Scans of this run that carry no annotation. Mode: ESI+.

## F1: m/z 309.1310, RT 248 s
309.134 100
307.159 15
306.897 30
299.187 35
293.213 28
291.188 13
290.088 15
282.868 26
275.200 30
272.896 26
270.978 8
263.885 24
223.124 21
213.025 22
209.148 28
205.016 32
194.907 21
163.114 26
112.050 21

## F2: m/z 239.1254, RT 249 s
239.123 100
227.073 13
221.153 10
211.105 12
211.062 14
193.084 29
164.105 12
163.081 19
162.052 13
162.007 13
159.117 15
156.028 19
81.071 13

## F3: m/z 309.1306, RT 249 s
309.131 100
293.213 28
293.076 21
291.908 15
291.214 19
291.187 22
288.983 21
282.757 5
279.082 16
275.206 28
270.145 37
251.150 16
245.152 18
215.082 8
212.970 27
211.184 9
200.837 27
193.159 26
165.134 27
162.103 14
151.073 22
130.044 22
127.074 16
121.105 26
99.082 23
99.044 23

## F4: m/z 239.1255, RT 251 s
239.125 100
229.070 50
223.135 54
221.007 48
220.153 44
187.102 54
163.009 44
129.057 74
127.072 46
125.097 35
125.048 50
117.095 72

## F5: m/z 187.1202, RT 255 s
187.123 100
184.958 27
173.011 8
171.101 28
168.039 19
153.138 23
147.053 31
137.966 27
134.011 16

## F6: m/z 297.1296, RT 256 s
297.131 100
295.151 5
295.112 4
291.109 3
279.265 9
279.200 7
276.083 7
273.073 5
268.250 10
245.093 7
239.122 19
227.121 4
219.099 5
206.109 9
201.156 7

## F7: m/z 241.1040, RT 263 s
232.243 81
195.103 100
195.065 70
194.079 70
125.062 76

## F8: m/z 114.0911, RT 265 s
114.092 100
96.933 19

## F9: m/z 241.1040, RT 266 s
241.103 100
222.098 27
221.149 19
214.244 8
213.947 8
205.184 31
185.907 26
125.059 27

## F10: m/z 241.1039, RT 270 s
241.104 100
230.949 22
225.115 23
223.168 24
213.122 18
207.143 21
199.080 22
146.058 23
113.061 47
99.048 20

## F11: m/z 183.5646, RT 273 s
182.064 12
181.063 18
181.038 9
179.022 31
177.963 12
173.053 5
172.216 15
172.119 12
172.056 100
166.985 13
165.093 13
165.012 9
164.049 14
163.032 17
161.007 13
160.083 12
159.973 11
152.090 4
143.004 18
142.936 9
137.016 12
124.994 10
116.945 11
97.981 6

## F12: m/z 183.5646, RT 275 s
181.062 100
181.041 17
179.022 60
178.990 14
177.984 20
175.031 12
172.055 48
169.208 14
169.014 15
163.033 20
162.014 19
161.012 43
159.970 11
155.019 23
145.017 39
143.995 13
143.002 28
126.967 10
124.993 16
113.949 14
102.985 15
100.993 13
97.973 22
81.100 14

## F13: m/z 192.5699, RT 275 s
187.028 26
185.067 32
183.200 7
183.016 14
181.065 48
181.036 14
179.021 38
178.976 23
173.054 24
172.103 22
172.057 100
169.083 16
163.028 27
161.012 26
157.961 12
147.990 18
141.002 19
135.048 19
100.988 18
89.939 15

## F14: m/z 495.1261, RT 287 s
495.127 100
493.264 7
488.368 5
480.897 9
478.242 7
477.145 4
476.984 5
474.460 5
470.996 5
452.837 5
449.474 12
449.364 6
438.355 11
397.846 6
365.004 5
364.232 5
362.842 8
350.860 6
348.143 9
348.109 7
347.110 5
303.126 5
295.899 12
255.130 9
241.103 5
223.094 7
169.099 6
107.085 8

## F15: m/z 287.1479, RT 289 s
285.289 14
275.154 21
248.993 19
243.027 13
241.236 14
240.231 31
236.092 14
220.935 19
198.883 25
114.065 18
113.059 100
110.071 18

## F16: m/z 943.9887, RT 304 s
943.990 100
922.032 18
886.264 13
880.097 15
826.486 15
803.004 19
786.487 14
783.090 15
768.717 20
759.332 15
754.920 18
751.248 13
729.949 14
715.436 17
709.254 18
693.322 18
675.065 16
665.932 20
633.769 13
561.349 18
555.782 18
553.483 23
485.160 13
447.403 14
413.467 20
405.152 13
368.283 25
350.857 13

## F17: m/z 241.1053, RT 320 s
241.106 100
224.139 25
223.106 16
156.984 22
155.918 21
151.114 24
143.079 26
127.110 25

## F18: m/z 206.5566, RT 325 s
199.012 11
197.014 34
195.047 25
188.021 14
181.009 22
177.047 17
164.988 22
160.988 27
106.039 23
105.033 100

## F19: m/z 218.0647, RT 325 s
216.024 35
215.024 76
204.050 25
198.967 18
198.008 24
197.062 25
197.009 31
195.051 36
182.992 11
179.001 33
173.089 27
169.016 19
164.991 19
162.989 16
160.994 31
157.946 27
106.041 27
105.033 100

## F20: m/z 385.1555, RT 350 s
385.156 100
383.277 18
383.226 21
377.022 22
375.361 25
369.098 24
367.363 22
367.146 40
349.143 32
341.194 23
323.166 25
306.283 24
305.204 61
287.796 21
287.184 34
270.182 18
268.956 24
268.264 23
259.221 18
251.138 19
249.022 26
243.167 24
243.133 27
242.137 23
225.148 18
223.130 19
179.070 19
91.055 19

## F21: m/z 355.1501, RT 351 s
355.150 100
353.189 24
349.032 14
341.130 13
337.191 23
336.201 13
329.205 15
297.199 13
285.002 23
281.092 22
237.226 13
173.132 15
147.114 20
142.942 30

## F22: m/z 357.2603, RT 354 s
357.260 100
355.757 5
355.148 18
349.705 14
339.249 5
327.083 7
301.177 9
297.165 8
294.828 13
281.102 8
165.040 8
163.081 11

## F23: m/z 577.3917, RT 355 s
577.389 100
575.350 7
575.284 9
569.295 6
566.069 6
557.422 6
554.599 7
513.071 7
499.299 8
458.115 8
453.387 7
449.250 9
434.751 9
391.200 7
371.132 8
366.115 6
365.134 9
360.762 6
331.147 6
325.159 11
318.123 6
313.237 7
313.177 6
228.113 10
221.090 8
195.099 12
183.065 7
89.059 8

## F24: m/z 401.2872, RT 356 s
401.288 100
399.373 11
399.333 13
397.472 9
385.830 13
385.174 11
382.123 12
381.193 7
375.202 10
375.129 10
355.404 13
337.176 8
321.231 11
306.272 13
299.311 9
297.295 8
296.334 12
296.294 42
296.194 10
269.070 10
262.918 7
256.021 7
252.155 7
239.245 11
235.080 10
205.098 8
133.084 13
84.090 10

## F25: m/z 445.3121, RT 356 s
445.313 100
443.311 14
437.946 7
427.194 6
427.112 10
425.981 7
425.249 7
409.944 8
405.168 7
405.096 6
401.129 6
398.187 7
387.143 6
385.155 8
383.132 8
375.808 6
369.143 6
367.156 6
331.155 6
328.226 9
320.229 7
303.171 9
286.156 10
275.170 7
222.975 6
206.095 6
197.107 6
181.026 11

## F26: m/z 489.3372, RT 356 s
489.342 100
487.306 5
486.394 4
471.139 7
469.351 4
468.204 5
455.761 10
443.251 4
443.146 8
430.262 5
428.273 7
418.887 9
391.295 4
380.078 6
370.794 5
367.267 4
363.218 7
343.366 8
293.899 7
293.213 5
279.195 6
239.159 5
224.085 4
216.091 6
209.148 4
167.108 6
110.113 5
85.073 8

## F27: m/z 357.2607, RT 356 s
357.262 100
355.157 36
355.111 7
350.808 8
344.215 14
341.251 12
341.122 11
339.215 14
327.213 8
326.691 23
323.258 12
311.213 12
311.189 11
309.200 13
308.909 21
305.283 17
305.019 20
301.160 12
296.286 19
290.898 15
247.189 17
239.236 21
216.202 4
163.068 16
149.133 11

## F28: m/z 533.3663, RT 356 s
533.364 100
523.144 9
517.978 9
507.991 9
505.956 14
502.981 10
493.911 8
493.137 7
490.262 8
480.500 14
455.536 8
437.346 7
432.491 7
368.692 12
354.177 13
327.310 10
327.252 12
316.091 10
303.241 7
261.155 7
255.139 7
243.086 9
233.112 9
232.176 8
229.073 12
214.998 8
199.189 10
149.084 12

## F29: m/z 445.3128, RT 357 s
445.309 100
442.848 10
427.038 16
425.327 18
423.321 11
421.169 18
407.159 15
405.168 21
401.225 11
398.000 18
395.201 16
388.283 12
388.036 22
387.162 11
380.867 13
368.161 18
351.131 13
328.861 5
303.182 13
302.153 17
272.152 14
267.165 22
258.199 16
243.167 11
225.094 20
209.073 16
187.023 20
154.086 9

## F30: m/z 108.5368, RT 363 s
99.514 25
98.513 100

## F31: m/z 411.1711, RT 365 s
411.172 100
409.235 24
398.859 19
395.264 19
393.161 20
377.176 18
349.224 21
332.226 33
331.211 31
329.193 20
316.693 31
315.196 22
315.069 20
306.192 21
305.203 20
303.185 19
301.174 27
297.226 18
288.188 22
287.189 36
243.174 22
236.162 32
225.223 20
223.150 23
189.123 18
179.109 26
131.001 27
105.034 27

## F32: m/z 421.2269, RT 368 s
421.231 87
406.845 9
406.154 7
405.164 4
390.283 6
388.436 11
343.278 12
342.270 39
341.394 12
341.265 100
341.209 11
340.941 5
340.199 10
322.185 7
321.140 8
221.114 5
221.058 7
204.056 5
203.039 12
177.164 9
155.925 10

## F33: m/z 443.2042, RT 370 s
443.205 100
441.289 5
437.201 4
420.209 7
419.177 6
412.060 7
408.337 5
399.174 5
365.152 5
363.264 10
363.251 6
361.258 6
345.188 4
339.256 7
327.188 5
319.222 4
308.273 7
301.171 4
265.150 5
241.171 4
241.078 5
240.979 5
239.094 5
231.061 4
199.091 6
195.043 8
142.939 5
101.071 6

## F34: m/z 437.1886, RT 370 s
437.190 100
427.182 17
419.373 17
419.173 36
401.181 15
375.235 41
365.156 14
359.259 15
358.237 14
357.239 20
353.129 15
346.176 18
341.264 24
331.212 28
298.216 14
288.191 13
287.182 28
287.151 18
283.159 15
279.184 15
277.176 13
261.168 19
260.165 14
243.165 17
242.156 14
241.149 14
225.153 20
165.081 14

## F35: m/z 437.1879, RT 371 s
437.188 100
421.208 27
421.174 17
419.192 31
414.189 16
404.218 23
383.149 34
376.251 30
375.241 76
373.222 18
365.148 18
361.197 20
349.225 38
341.262 16
331.220 20
313.199 34
305.193 16
291.106 20
287.185 23
263.193 19
261.173 16
259.149 20
243.162 17
241.156 32
225.153 36
185.954 19
99.115 15
95.054 16

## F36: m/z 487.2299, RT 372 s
487.231 100
485.327 3
484.261 3
484.216 4
453.341 3
437.229 4
424.264 5
424.231 4
415.702 3
408.377 4
407.275 7
399.161 4
391.188 3
383.276 3
380.031 4
377.226 4
367.287 6
363.248 3
355.227 6
350.178 4
313.268 4
299.245 6
287.191 4
275.186 4
228.131 3
208.946 6
142.936 4
109.131 4

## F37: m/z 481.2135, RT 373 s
481.215 100
475.810 11
448.659 11
438.375 12
437.184 20
419.255 17
417.242 10
401.262 47
376.240 11
375.241 28
363.134 11
349.228 11
333.241 10
295.834 14
287.189 14
279.186 12
270.184 12
269.193 11
263.241 12
261.174 21
259.151 10
243.160 31
241.146 15
226.156 11
225.148 12
213.173 14
189.046 12
125.104 11

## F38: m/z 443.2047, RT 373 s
443.206 100
441.186 10
441.144 7
437.188 10
433.315 9
427.150 8
424.018 8
397.254 7
363.310 73
363.247 7
361.250 8
331.143 6
323.190 8
257.253 7
256.203 7
252.091 7
245.177 8
245.136 9
196.135 9
195.125 13
195.090 8
194.071 9
177.117 10
169.200 10
160.964 8
134.088 8
133.081 8
127.151 10

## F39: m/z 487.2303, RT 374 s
487.231 100
485.289 3
471.294 4
468.368 6
437.188 4
408.373 4
408.333 4
407.338 6
407.223 3
393.721 5
383.276 4
374.704 4
368.280 4
367.272 4
347.144 4
326.863 4
311.181 3
265.157 3
239.149 8
230.157 3
229.128 4
227.139 4
211.128 4
202.044 3
175.097 4
165.162 5
160.949 6
144.060 5

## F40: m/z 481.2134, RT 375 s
481.213 100
479.339 16
469.243 14
420.139 14
419.268 31
401.267 21
394.263 15
375.238 43
361.258 17
349.229 17
336.138 14
331.215 18
330.999 15
324.258 15
306.227 15
305.200 17
297.188 16
288.192 16
287.252 17
261.181 17
247.123 14
241.146 16
227.902 14
225.156 17
181.194 14
133.084 15
109.099 14
101.066 17

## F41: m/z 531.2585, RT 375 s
531.257 100
529.361 7
529.321 7
529.313 5
528.353 5
516.496 9
498.658 5
463.291 6
456.182 5
451.288 9
438.179 7
427.276 7
419.225 6
417.246 6
411.306 7
410.279 7
405.248 6
364.901 7
330.832 7
317.172 8
301.163 5
265.100 8
261.132 5
247.158 7
239.091 10
219.087 6
142.939 5
133.086 9

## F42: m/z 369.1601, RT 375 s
369.159 100
367.252 63
367.213 45
349.195 80
333.140 27
289.213 57
277.092 33
268.260 67
251.169 47
211.163 63
208.958 27
193.051 39
192.950 55
190.955 41
174.976 45
172.940 41
111.116 71
85.101 49

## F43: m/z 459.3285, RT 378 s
459.328 100
457.773 6
457.186 5
445.164 5
440.195 6
418.997 4
411.182 7
383.822 4
382.937 6
381.267 9
376.163 8
364.334 5
363.752 6
360.788 6
332.043 10
331.216 7
313.039 8
311.262 7
288.126 8
236.049 3
225.156 8
198.078 11
190.816 2
185.004 8
144.950 2

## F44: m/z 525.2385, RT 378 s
525.245 100
497.111 11
495.270 11
462.815 12
446.284 16
445.284 46
445.236 10
420.279 10
419.261 11
401.261 16
375.235 12
331.241 15
313.203 21
273.161 12
259.152 16
251.077 11
243.232 11
243.163 13
242.146 10
241.140 15
233.063 12
227.197 23
225.148 15
223.049 13
207.054 15
186.960 10
181.119 12
133.102 13

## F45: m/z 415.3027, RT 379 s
415.302 100
413.258 12
413.139 5
409.170 11
399.853 9
397.178 9
396.432 7
378.968 10
365.148 8
336.316 6
320.300 12
319.299 7
311.230 7
304.052 12
303.178 8
298.140 14
288.897 10
272.264 10
229.136 9
204.090 9
151.097 9
97.029 7

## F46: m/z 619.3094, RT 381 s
619.309 100
617.371 5
617.277 3
616.912 3
599.117 4
539.425 3
515.348 3
500.363 4
499.357 11
481.214 3
468.114 4
467.300 3
454.181 3
405.144 3
392.813 3
385.858 4
383.082 4
363.247 4
347.110 4
345.683 4
303.210 3
288.140 3
283.112 3
272.156 3
244.115 4
239.084 3
234.156 6
195.057 3

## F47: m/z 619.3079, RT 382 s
619.310 100
616.304 2
612.626 2
601.371 3
556.749 2
539.374 4
539.346 3
509.285 2
506.287 3
500.384 2
499.360 12
471.342 3
345.017 2
331.209 2
331.162 2
319.221 3
310.129 2
309.119 2
307.092 3
295.040 2
287.145 3
257.074 3
239.089 2
239.054 2
237.075 2
193.043 2
177.113 3
89.057 2

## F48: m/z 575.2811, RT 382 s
575.283 100
573.327 6
557.384 4
541.332 5
497.276 5
496.397 8
496.322 4
495.394 6
493.305 4
472.339 12
456.334 12
455.331 11
425.463 6
383.307 4
365.148 5
351.196 5
328.211 6
328.171 6
275.064 6
265.099 5
243.117 6
239.082 7
221.138 5
177.113 5
152.041 4
140.976 4
133.084 6
131.070 4

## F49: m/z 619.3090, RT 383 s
619.311 100
616.299 3
539.998 4
539.341 3
531.283 3
528.779 3
501.359 4
500.365 4
500.314 4
499.357 13
485.204 4
445.274 5
430.340 4
411.377 4
384.259 4
377.098 4
372.207 4
363.250 5
357.882 3
349.865 3
339.252 4
317.846 4
283.115 4
261.093 5
255.072 3
213.223 3
207.016 3
199.091 4

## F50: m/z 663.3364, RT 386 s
663.337 100
629.510 6
587.740 7
583.379 6
576.263 5
563.406 5
559.355 5
544.382 10
543.577 5
543.387 20
543.331 11
521.237 6
515.343 5
513.716 9
451.354 5
406.154 6
383.268 5
363.244 5
309.200 7
297.223 6
287.157 6
275.193 5
275.157 5
275.071 5
265.104 6
184.014 6
177.111 6
175.007 6

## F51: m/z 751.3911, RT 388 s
751.387 100
712.721 5
671.489 8
651.465 6
650.441 8
649.116 6
633.436 9
632.427 9
631.445 41
613.286 6
588.377 10
583.196 5
478.149 5
451.781 8
439.656 7
435.291 6
434.775 5
429.192 5
384.282 5
373.194 6
369.962 6
363.243 8
321.220 5
301.132 7
297.150 5
245.145 5
239.081 6
159.104 6

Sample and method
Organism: Homo sapiens
MS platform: maXis
Study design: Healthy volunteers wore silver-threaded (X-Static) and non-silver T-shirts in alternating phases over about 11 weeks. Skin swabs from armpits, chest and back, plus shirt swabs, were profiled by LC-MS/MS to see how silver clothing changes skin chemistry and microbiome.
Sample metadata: method: reverse phase C18, positive ESI, Maxis Impact II; clinical group: healthy; material: skin swab, lower back; time: Week 6
Title: Lululemon clothes study
Keywords: clothes, beauty
MassIVE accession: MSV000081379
